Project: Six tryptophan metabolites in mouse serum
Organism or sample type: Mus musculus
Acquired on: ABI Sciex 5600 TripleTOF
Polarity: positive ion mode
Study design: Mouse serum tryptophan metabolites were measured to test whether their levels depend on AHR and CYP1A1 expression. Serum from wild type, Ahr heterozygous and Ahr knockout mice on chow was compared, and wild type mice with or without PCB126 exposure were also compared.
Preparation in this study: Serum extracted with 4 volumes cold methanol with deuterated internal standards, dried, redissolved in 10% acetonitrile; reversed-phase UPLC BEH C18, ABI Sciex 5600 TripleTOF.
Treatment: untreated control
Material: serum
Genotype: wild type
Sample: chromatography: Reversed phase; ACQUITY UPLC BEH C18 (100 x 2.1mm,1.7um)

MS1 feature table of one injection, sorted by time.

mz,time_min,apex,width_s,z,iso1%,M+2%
412.2916,18.14,8.9e2,33,-,-,-
826.5260,18.18,1.5e3,14,-,-,-
847.5552,18.18,1.3e3,12,-,-,-
184.0736,18.18,8.8e2,29,-,-,-
475.2896,18.18,7.5e2,24,-,-,-
525.3800,18.18,7.4e2,24,-,-,-
426.3064,18.22,1.3e3,24,-,-,-
453.3043,18.22,9.4e2,21,-,-,-
392.2917,18.22,9.3e2,17,-,-,-
441.2997,18.22,8.3e2,40,-,-,-
371.2010,18.22,7.9e2,29,-,-,-
299.1488,18.22,7.4e2,19,-,-,-
313.9069,18.22,6.5e2,24,-,-,-
445.2765,18.22,5.1e2,24,-,-,-
352.1689,18.26,1.7e3,17,-,-,-
846.5489,18.26,1.3e3,43,-,-,-
362.2678,18.26,1.1e3,33,2,51,-
500.3799,18.26,7.9e2,29,-,-,-
195.1014,18.26,5.7e2,38,-,-,-
410.2779,18.26,4.6e2,33,-,-,-
627.4317,18.30,1.6e3,12,-,-,-
199.1682,18.30,1.4e3,14,-,-,-
277.2162,18.30,1.3e3,10,-,-,-
181.1588,18.30,1.1e3,10,-,-,-
251.1254,18.30,1.1e3,10,-,-,-
600.4408,18.30,1.1e3,14,-,-,-
869.5385,18.30,8.3e2,19,-,-,-
544.3414,18.30,8.0e2,21,-,-,-
794.5330,18.30,7.7e2,24,-,-,-
848.5673,18.33,1.7e3,14,-,-,-
353.2313,18.33,1.7e3,12,-,-,-
413.2672,18.33,1.6e3,33,-,-,-
183.1380,18.33,1.6e3,10,-,-,-
443.3378,18.33,1.5e3,12,-,-,-
792.5289,18.33,1.5e3,12,-,-,-
171.1383,18.33,1.4e3,12,-,-,-
165.1269,18.33,1.4e3,10,-,-,-
501.4841,18.33,1.4e3,21,-,-,-
342.1640,18.33,1.3e3,10,-,-,-
125.1323,18.33,1.3e3,10,-,-,-
322.2722,18.33,1.2e3,12,-,-,-
368.3891,18.33,1.1e3,14,-,-,-
438.3788,18.33,1.0e3,17,-,-,-
169.1213,18.33,1.0e3,12,-,-,-
447.2901,18.33,9.8e2,21,-,-,-
475.2960,18.33,9.8e2,31,-,-,-
266.1725,18.33,9.6e2,14,-,-,-
522.3534,18.33,9.6e2,21,-,-,-
528.3740,18.33,9.3e2,36,-,-,-
599.4348,18.33,9.0e2,24,-,-,-
255.2124,18.33,8.8e2,24,-,-,-
189.1630,18.33,8.4e2,12,-,-,-
414.2700,18.33,7.5e2,19,-,-,-
502.3837,18.33,7.4e2,21,-,-,-
385.2718,18.33,6.7e2,24,-,-,-
319.1621,18.33,5.3e2,45,-,-,-
849.5632,18.37,1.7e3,12,-,-,-
738.5418,18.37,1.5e3,29,-,-,-
760.5271,18.37,1.4e3,14,-,-,-
823.4695,18.37,1.4e3,17,-,-,-
337.2200,18.37,1.4e3,17,-,-,-
740.5318,18.37,1.2e3,12,-,-,-
334.1624,18.37,1.1e3,14,-,-,-
239.2001,18.37,1.1e3,10,-,-,-
378.2433,18.37,1.1e3,21,-,-,-
405.1559,18.37,1.0e3,17,-,-,-
368.2639,18.37,9.5e2,29,-,-,-
583.4020,18.37,8.7e2,31,-,-,-
441.2109,18.37,8.5e2,43,-,-,-
539.3419,18.37,8.4e2,14,-,-,-
542.3197,18.37,7.4e2,12,-,-,-
98.9608,18.37,7.1e2,81,-,-,-
519.2639,18.37,6.2e2,10,-,-,-
807.5604,18.37,5.1e2,59,-,-,-
384.2977,18.37,4.4e2,29,-,-,-
454.2972,18.41,1.1e3,14,-,-,-
421.2330,18.41,9.9e2,26,-,-,-
392.2268,18.41,9.8e2,24,-,-,-
584.4693,18.41,8.3e2,26,-,-,-
775.5609,18.41,8.2e2,14,-,-,-
399.2530,18.41,7.8e2,21,-,-,-
542.3914,18.41,6.6e2,21,-,-,-
283.1758,18.41,6.5e2,24,-,-,-
868.5273,18.45,9.5e2,14,-,-,-
353.1589,18.45,8.9e2,81,-,-,-
382.2766,18.45,5.1e2,10,-,-,-
265.2521,18.49,1.5e3,10,-,-,-
379.2817,18.49,1.1e3,7,-,-,-
828.5482,18.49,6.6e2,14,-,-,-
476.3063,18.49,6.3e2,43,-,-,-
470.3319,18.49,5.0e2,43,-,-,-
405.3731,18.53,1.5e3,29,-,-,-
501.3767,18.53,1.2e3,26,-,-,-
381.2059,18.53,1.0e3,10,-,-,-
598.4299,18.53,7.2e2,38,-,-,-
603.3886,18.53,6.6e2,31,-,-,-
150.1279,18.53,3.9e2,33,-,-,-
323.2579,18.57,1.6e3,12,-,-,-
413.3243,18.57,1.2e3,29,1,25,-
408.3687,18.57,1.1e3,29,-,-,-
84.9943,18.57,4.2e2,52,-,-,-
78.9988,18.57,3.1e2,50,-,-,-
512.3488,18.61,6.0e2,26,-,-,-
484.3485,18.61,4.8e2,38,-,-,-
604.3905,18.61,4.2e2,24,-,-,-
776.5262,18.61,3.3e2,29,-,-,-
115.9633,18.61,3.1e2,31,-,-,-
478.3271,18.65,8.4e2,19,-,-,-
340.3571,18.65,7.4e2,29,-,-,-
847.5561,18.65,6.4e2,24,-,-,-
497.3450,18.65,6.0e2,50,-,-,-
329.1581,18.65,5.8e2,64,-,-,-
381.2410,18.65,5.4e2,19,-,-,-
469.3230,18.65,4.3e2,14,-,-,-
679.4732,18.65,4.3e2,26,-,-,-
595.4313,18.65,3.6e2,33,-,-,-
128.9603,18.65,2.6e2,48,-,-,-
415.2629,18.65,2.4e2,14,-,-,-
510.3547,18.69,1.7e3,14,-,-,-
541.3938,18.69,6.2e2,50,-,-,-
755.5351,18.69,6.1e2,17,-,-,-
902.5440,18.69,5.1e2,17,-,-,-
896.5709,18.69,5.1e2,24,-,-,-
523.3562,18.69,5.0e2,12,-,-,-
339.3266,18.69,4.4e2,24,-,-,-
442.3367,18.69,4.1e2,31,-,-,-
223.9875,18.69,4.1e2,21,-,-,-
145.9539,18.69,4.0e2,29,-,-,-
123.0973,18.69,3.9e2,36,-,-,-
327.1777,18.69,3.9e2,19,-,-,-
482.3310,18.69,3.8e2,14,-,-,-
125.9631,18.69,3.6e2,74,-,-,-
97.9998,18.69,2.9e2,33,-,-,-
69.9931,18.69,2.9e2,55,-,-,-
385.3464,18.73,1.6e3,29,1,29,-
304.6657,18.73,1.1e3,10,-,-,-
384.3369,18.73,9.1e2,17,-,-,-
383.3305,18.73,9.1e2,19,-,-,-
325.1782,18.73,8.6e2,12,-,-,-
674.3086,18.73,8.1e2,10,-,-,-
401.3411,18.73,7.4e2,19,-,-,-
525.3672,18.73,7.3e2,50,-,-,-
308.2049,18.73,6.6e2,14,-,-,-
305.6626,18.73,5.5e2,10,-,-,-
399.2484,18.73,5.2e2,24,-,-,-
479.3936,18.73,4.1e2,21,-,-,-
569.3859,18.73,4.0e2,38,-,-,-
600.4308,18.73,3.8e2,26,-,-,-
435.3666,18.73,3.8e2,24,-,-,-
372.1029,18.73,3.5e2,33,-,-,-
297.2787,18.73,3.4e2,26,-,-,-
471.3360,18.73,2.6e2,24,-,-,-
849.5688,18.77,9.3e2,14,-,-,-
458.3529,18.77,6.3e2,29,-,-,-
251.1833,18.77,4.6e2,50,-,-,-
546.3480,18.77,4.3e2,14,-,-,-
553.3577,18.77,2.9e2,24,-,-,-
778.5401,18.81,5.4e2,14,-,-,-
798.5650,18.81,4.8e2,33,-,-,-
756.5439,18.81,4.7e2,21,-,-,-
512.3417,18.81,4.5e2,26,-,-,-
236.1655,18.81,4.4e2,40,-,-,-
584.3274,18.81,4.0e2,24,-,-,-
608.4641,18.85,1.6e3,21,1,40,-
304.1744,18.85,4.5e2,26,-,-,-
459.2548,18.85,4.4e2,33,-,-,-
370.3556,18.85,3.7e2,19,-,-,-
429.2472,18.85,3.6e2,52,-,-,-
570.3872,18.89,4.2e2,36,-,-,-
399.2102,18.93,4.3e2,12,-,-,-
293.1946,18.93,4.3e2,26,-,-,-
377.2293,18.93,3.9e2,14,-,-,-
521.3407,18.93,3.6e2,29,-,-,-
319.2634,18.97,5.8e2,21,-,-,-
395.3669,18.97,4.3e2,29,-,-,-
435.2491,18.97,2.4e2,10,-,-,-
504.3230,19.01,1.1e3,29,-,-,-
690.4688,19.01,5.1e2,10,-,-,-
601.3335,19.01,4.6e2,36,-,-,-
872.5595,19.01,4.6e2,24,-,-,-
802.5361,19.01,4.5e2,24,-,-,-
563.4382,19.01,4.3e2,21,-,-,-
597.4149,19.01,3.1e2,17,-,-,-
335.2184,19.01,2.3e2,17,-,-,-
499.3311,19.01,2.3e2,12,-,-,-
705.5538,19.05,1.6e3,21,1,45,-
309.1316,19.05,1.2e3,78,-,-,-
313.1616,19.05,1.1e3,14,-,-,-
422.2548,19.05,7.8e2,14,-,-,-
412.2860,19.05,5.3e2,19,-,-,-
374.2223,19.05,4.4e2,21,-,-,-
297.2547,19.05,4.3e2,21,-,-,-
791.5548,19.05,4.1e2,17,-,-,-
337.1049,19.05,4.0e2,29,-,-,-
430.7431,19.05,4.0e2,19,-,-,-
332.2131,19.05,3.9e2,24,-,-,-
630.4488,19.05,3.6e2,17,-,-,-
485.2365,19.05,3.6e2,24,-,-,-
261.1319,19.05,3.6e2,29,-,-,-
419.3141,19.05,3.5e2,26,-,-,-
279.1787,19.05,3.5e2,31,-,-,-
490.3054,19.05,3.4e2,21,-,-,-
606.3134,19.05,3.3e2,21,-,-,-
336.1311,19.05,3.3e2,14,-,-,-
349.1917,19.05,3.2e2,14,-,-,-
563.3799,19.05,2.8e2,29,-,-,-
382.2749,19.05,2.8e2,36,-,-,-
373.1869,19.05,2.6e2,40,-,-,-
658.4731,19.05,2.6e2,26,-,-,-
233.1148,19.05,2.4e2,33,-,-,-
285.2774,19.05,2.1e2,33,-,-,-
385.2606,19.09,1.6e3,7,-,-,-
425.2746,19.09,1.3e3,12,1,37,-
283.2633,19.09,1.2e3,14,-,-,-
374.3266,19.09,1.2e3,12,-,-,-
410.2120,19.09,1.1e3,14,-,-,-
247.2420,19.09,1.0e3,12,-,-,-
413.2195,19.09,9.8e2,10,-,-,-
583.3225,19.09,9.2e2,43,-,-,-
411.2732,19.09,8.6e2,17,-,-,-
532.3549,19.09,7.7e2,17,1,38,-
531.2649,19.09,7.1e2,21,-,-,-
421.7542,19.09,6.5e2,29,-,-,-
393.2611,19.09,6.4e2,10,-,-,-
828.5402,19.09,5.9e2,12,-,-,-
452.2231,19.09,5.3e2,14,-,-,-
190.1383,19.09,5.2e2,12,-,-,-
305.1569,19.09,5.2e2,21,-,-,-
468.3197,19.09,4.3e2,17,-,-,-
842.5967,19.09,4.2e2,14,-,-,-
399.2521,19.09,4.1e2,24,-,-,-
399.3087,19.09,4.0e2,26,-,-,-
568.3351,19.09,3.7e2,19,-,-,-
390.2569,19.09,3.6e2,26,-,-,-
380.2540,19.09,3.2e2,26,-,-,-
427.3097,19.09,2.8e2,19,-,-,-
526.2902,19.09,2.5e2,33,-,-,-
779.5354,19.09,2.3e2,24,-,-,-
287.1465,19.09,2.1e2,21,-,-,-
600.4002,19.13,1.2e3,12,1,32,-
505.3340,19.13,5.8e2,45,-,-,-
357.1865,19.13,5.5e2,17,-,-,-
547.3466,19.13,4.9e2,43,-,-,-
445.3657,19.13,4.7e2,21,-,-,-
502.3288,19.13,4.3e2,31,-,-,-
454.3047,19.13,4.3e2,43,-,-,-
491.2780,19.13,4.3e2,14,-,-,-
437.2362,19.13,4.2e2,26,-,-,-
485.3527,19.13,3.7e2,17,-,-,-
398.1878,19.13,3.7e2,29,-,-,-
369.1918,19.13,3.5e2,26,-,-,-
344.2774,19.13,3.3e2,24,-,-,-
239.0903,19.13,3.2e2,36,-,-,-
279.0940,19.13,2.7e2,21,-,-,-
429.3195,19.13,2.2e2,21,-,-,-
623.3174,19.17,1.1e3,19,1,43,-
645.2998,19.17,1.0e3,17,-,-,-
184.0582,19.17,5.5e2,52,-,-,-
455.3055,19.17,4.6e2,26,-,-,-
308.6870,19.17,4.1e2,7,-,-,-
413.7659,19.17,3.7e2,21,-,-,-
358.1961,19.17,3.7e2,31,-,-,-
591.3746,19.17,3.6e2,26,-,-,-
331.1370,19.17,3.4e2,14,-,-,-
469.3296,19.17,2.7e2,31,-,-,-
393.2077,19.17,2.5e2,12,-,-,-
274.1708,19.17,2.4e2,33,-,-,-
269.2477,19.21,1.2e3,14,-,-,-
605.3098,19.21,9.0e2,21,-,-,-
251.2366,19.21,5.6e2,10,-,-,-
357.1899,19.21,5.5e2,33,-,-,-
502.2915,19.21,4.8e2,12,-,-,-
436.2544,19.21,4.4e2,12,-,-,-
459.2563,19.21,3.9e2,29,-,-,-
586.4177,19.21,3.6e2,10,-,-,-
445.2752,19.21,3.5e2,43,-,-,-
316.1802,19.21,2.7e2,26,-,-,-
374.2270,19.25,3.8e2,21,-,-,-
138.9727,19.25,3.6e2,26,-,-,-
103.9557,19.25,3.5e2,45,-,-,-
495.3185,19.25,3.2e2,12,-,-,-
117.9587,19.25,2.3e2,7,-,-,-
214.1136,19.25,2.1e2,36,-,-,-
56.0119,19.25,1.6e2,21,-,-,-
225.9106,19.29,1.7e2,14,-,-,-
55.0083,19.32,2.7e2,50,-,-,-
445.2417,19.32,2.1e2,14,-,-,-
522.3544,19.40,9.5e2,10,-,-,-
497.3399,19.40,4.8e2,12,-,-,-
340.1696,19.40,3.1e2,17,-,-,-
184.8842,19.40,2.1e2,21,-,-,-
605.3858,19.44,6.3e2,10,-,-,-
371.8379,19.44,4.6e2,26,-,-,-
627.4322,19.44,4.2e2,10,-,-,-
533.3290,19.44,4.2e2,24,-,-,-
61.0394,19.44,3.2e2,29,-,-,-
209.9340,19.44,3.2e2,40,-,-,-
331.8875,19.44,2.9e2,17,-,-,-
240.8900,19.44,2.7e2,14,-,-,-
418.2491,19.44,2.6e2,12,-,-,-
641.4447,19.44,2.5e2,21,-,-,-
476.2918,19.44,2.5e2,14,-,-,-
373.0996,19.44,2.4e2,14,-,-,-
80.0489,19.44,1.9e2,21,-,-,-
237.8647,19.44,1.7e2,14,-,-,-
350.7794,19.48,2.4e2,26,-,-,-
172.9561,19.52,1.1e3,19,-,-,-
410.7592,19.52,4.6e2,10,-,-,-
286.8314,19.52,4.5e2,14,-,-,-
282.9098,19.52,4.4e2,17,-,-,-
90.9030,19.52,2.7e2,19,-,-,-
132.9309,19.52,2.6e2,29,-,-,-
234.0979,19.52,1.6e2,19,-,-,-
213.8883,19.56,1.2e3,17,-,-,-
358.8120,19.56,1.0e3,17,-,-,-
239.8891,19.56,7.3e2,24,-,-,-
370.8357,19.56,6.5e2,26,-,-,-
359.8162,19.56,4.7e2,21,-,-,-
348.7835,19.56,3.7e2,17,-,-,-
274.8587,19.56,3.6e2,29,-,-,-
360.8098,19.56,3.2e2,19,-,-,-
388.7312,19.56,3.1e2,14,-,-,-
387.8148,19.56,3.1e2,19,-,-,-
330.8166,19.56,2.7e2,21,-,-,-
271.8909,19.56,2.6e2,19,-,-,-
346.7888,19.60,4.6e2,10,-,-,-
508.7144,19.60,4.6e2,10,-,-,-
379.7864,19.60,4.1e2,19,-,-,-
435.7216,19.60,3.8e2,21,-,-,-
429.7538,19.60,2.5e2,19,-,-,-
326.8507,19.60,1.6e2,19,-,-,-
172.9763,19.64,7.2e2,31,-,-,-
95.9530,19.64,6.2e2,31,-,-,-
76.4859,19.64,5.5e2,26,-,-,-
361.7954,19.64,5.1e2,21,-,-,-
492.8176,19.64,4.9e2,21,-,-,-
570.7113,19.64,4.8e2,19,-,-,-
479.7085,19.64,4.2e2,14,-,-,-
512.8226,19.64,3.8e2,17,-,-,-
214.8920,19.64,3.5e2,19,-,-,-
375.7885,19.64,2.9e2,12,-,-,-
98.4479,19.64,2.7e2,19,-,-,-
150.9302,19.64,2.5e2,19,-,-,-
155.9712,19.64,2.0e2,24,-,-,-
494.8113,19.68,1.5e3,24,-,-,-
513.8175,19.68,1.1e3,21,-,-,-
295.8523,19.68,8.8e2,19,-,-,-
90.4891,19.68,8.0e2,21,-,-,-
127.4574,19.68,5.6e2,19,-,-,-
420.7888,19.68,5.2e2,21,-,-,-
482.7137,19.68,4.8e2,14,-,-,-
335.7916,19.68,3.8e2,14,-,-,-
301.8880,19.68,3.6e2,21,-,-,-
277.8918,19.68,3.2e2,19,-,-,-
302.8958,19.68,2.9e2,21,-,-,-
498.6861,19.68,2.8e2,21,-,-,-
433.7283,19.68,2.7e2,19,-,-,-
472.6880,19.68,2.5e2,21,-,-,-
79.9420,19.68,2.5e2,24,-,-,-
219.8991,19.68,2.3e2,17,-,-,-
158.4663,19.68,2.1e2,17,-,-,-
71.4884,19.68,2.0e2,24,-,-,-
480.7168,19.72,9.7e2,17,-,-,-
120.9681,19.72,9.6e2,26,-,-,-
260.8719,19.72,8.3e2,10,-,-,-
279.8575,19.72,8.0e2,24,-,-,-
218.8665,19.72,7.7e2,24,-,-,-
409.7887,19.72,6.1e2,21,-,-,-
334.7872,19.72,5.8e2,21,-,-,-
83.4971,19.72,5.5e2,21,-,-,-
642.6445,19.72,4.7e2,21,-,-,-
598.6496,19.72,4.6e2,12,-,-,-
407.7935,19.72,3.4e2,17,-,-,-
413.7577,19.72,3.3e2,29,-,-,-
632.6139,19.72,2.9e2,14,-,-,-
566.7189,19.72,2.8e2,19,-,-,-
714.5655,19.72,2.5e2,17,-,-,-
497.7169,19.72,2.3e2,17,-,-,-
401.7605,19.72,2.0e2,17,-,-,-
492.7415,19.76,7.5e2,21,-,-,-
334.7893,19.76,5.8e2,19,-,-,-
397.1895,19.76,3.2e2,19,-,-,-
97.9327,19.76,3.0e2,17,-,-,-
141.5176,19.76,2.5e2,17,-,-,-
284.3219,19.76,2.3e2,10,-,-,-
364.7908,19.80,4.3e2,24,-,-,-
307.0825,19.92,5.9e2,12,-,-,-
